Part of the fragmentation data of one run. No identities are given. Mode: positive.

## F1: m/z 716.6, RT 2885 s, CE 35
mz	relative abundance
492.3	100
491.3	35
465.2	32
466.3	29
699.6	7
554.4	4
493.3	4
604.2	4
562.2	4
444.9	3
615.5	3

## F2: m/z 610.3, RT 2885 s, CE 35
mz	relative abundance
397.3	100
448.2	98
398.3	28
449.2	25
577.3	21
195.1	15
436.1	14
365.3	11
368.2	10
578.2	7
236.2	7
366.3	5
592.2	5
434.2	4
174.3	4

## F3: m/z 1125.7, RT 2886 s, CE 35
mz	relative abundance
1067.6	100
1066.6	92
1107.7	26
1106.7	19
995.6	8
996.7	6
1097.7	3
1096.6	3
1039.6	3

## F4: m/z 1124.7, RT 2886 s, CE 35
mz	relative abundance
1066.7	100
1065.7	82
1106.6	24
1105.7	18
995.7	8
994.5	8
1096.6	4
1038.6	4

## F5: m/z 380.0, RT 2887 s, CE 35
mz	relative abundance
311.9	100

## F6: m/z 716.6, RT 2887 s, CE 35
mz	relative abundance
492.4	100
491.3	40
466.4	23
465.4	16
575.6	10
554.5	7
574.8	6
536.6	5
553.9	5
493.3	4
551.6	3

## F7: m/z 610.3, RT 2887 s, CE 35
mz	relative abundance
397.2	100
448.2	99
398.2	27
449.3	24
577.3	21
195.2	17
365.2	13
436.2	13
368.2	10
578.3	8
236.1	7
366.3	5
592.2	4
434.2	3

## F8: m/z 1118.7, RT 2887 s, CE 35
mz	relative abundance
1091.3	100
1091.9	61
913.6	36
956.8	29
1075.7	26
1008.5	24
979.0	24
1006.6	22
722.6	19
877.2	18
828.7	18
906.7	17
914.7	15
862.7	14
833.8	13
1062.5	12
408.2	11
835.7	11
985.3	11
666.0	10
932.8	10
768.8	9

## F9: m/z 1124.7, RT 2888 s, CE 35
mz	relative abundance
1066.7	100
1065.7	81
1106.6	26
1105.6	18
994.6	7
995.6	7
1096.7	4
1038.6	4

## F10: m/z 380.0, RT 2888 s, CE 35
mz	relative abundance
312.0	100

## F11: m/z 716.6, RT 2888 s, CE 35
mz	relative abundance
492.3	100
491.2	49
466.4	28
554.5	27
575.3	22
465.4	17
698.6	13
341.3	7
618.4	5
339.2	5
604.5	4
557.3	3

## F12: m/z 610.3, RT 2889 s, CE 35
mz	relative abundance
448.2	100
397.3	100
398.3	26
449.2	25
577.3	22
195.1	16
436.2	14
365.2	13
368.2	11
578.3	9
236.2	8
366.4	5
592.3	4
437.2	3

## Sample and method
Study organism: Brassica oleracea var. capitata
Mass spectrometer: LTQ-FT (Thermo Fisher Scientific)
This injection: tissue: leaf; cultivar: YR Seisyun; organism: Brassica oleracea var. capitata
Title: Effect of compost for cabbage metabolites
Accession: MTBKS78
